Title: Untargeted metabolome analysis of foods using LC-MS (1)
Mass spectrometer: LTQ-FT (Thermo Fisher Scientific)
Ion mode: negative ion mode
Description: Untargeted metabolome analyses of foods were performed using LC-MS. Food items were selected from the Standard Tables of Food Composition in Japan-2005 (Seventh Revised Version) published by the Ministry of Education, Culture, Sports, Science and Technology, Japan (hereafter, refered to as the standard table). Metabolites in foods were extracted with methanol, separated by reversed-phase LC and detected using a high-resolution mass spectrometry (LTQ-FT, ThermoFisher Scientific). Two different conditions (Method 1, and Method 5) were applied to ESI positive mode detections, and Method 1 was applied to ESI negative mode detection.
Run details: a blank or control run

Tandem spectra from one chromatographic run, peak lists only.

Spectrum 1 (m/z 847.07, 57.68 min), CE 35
828.66 25
824.80 100
815.57 10
808.44 51
774.13 9
772.65 17
733.77 22
727.73 17

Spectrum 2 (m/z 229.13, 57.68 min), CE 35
213.18 100
211.16 97
209.29 5
199.20 5
185.18 83
182.98 24
169.15 51
129.09 4
92.93 12
74.97 11

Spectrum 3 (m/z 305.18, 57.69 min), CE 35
287.27 100
286.46 14
269.29 12
263.10 6
258.97 5
243.31 15
227.14 12
209.15 4
175.06 11

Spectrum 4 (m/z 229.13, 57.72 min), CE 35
213.19 63
211.06 100
209.03 10
200.96 6
185.03 52
183.17 9
169.13 40
167.22 9
115.00 7
74.81 17

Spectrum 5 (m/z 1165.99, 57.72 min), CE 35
1147.25 15
1138.83 5
1117.98 6
1005.98 100
906.38 6

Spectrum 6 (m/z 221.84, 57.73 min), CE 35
207.16 8
205.01 16
203.90 100
203.14 31
185.91 12
179.09 15
177.09 31
164.76 9
158.98 11
154.99 12

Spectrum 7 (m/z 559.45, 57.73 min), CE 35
541.33 100
540.30 31
527.62 29
523.04 25
514.87 43
512.87 99
501.07 40
491.70 43
486.98 47
387.31 40

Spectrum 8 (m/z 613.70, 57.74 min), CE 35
596.63 17
595.13 100
589.80 18
574.64 22
567.03 53
526.40 18
512.82 16
484.22 22
454.96 15
281.87 15

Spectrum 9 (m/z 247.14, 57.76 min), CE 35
229.12 100

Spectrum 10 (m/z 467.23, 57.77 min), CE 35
458.11 44
449.35 100
448.73 48
431.40 20
424.26 27
423.10 40
421.31 84
403.42 39
391.03 25
312.90 14

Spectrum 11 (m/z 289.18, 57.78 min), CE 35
271.16 100

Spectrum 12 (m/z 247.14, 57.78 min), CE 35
230.18 100
229.24 17
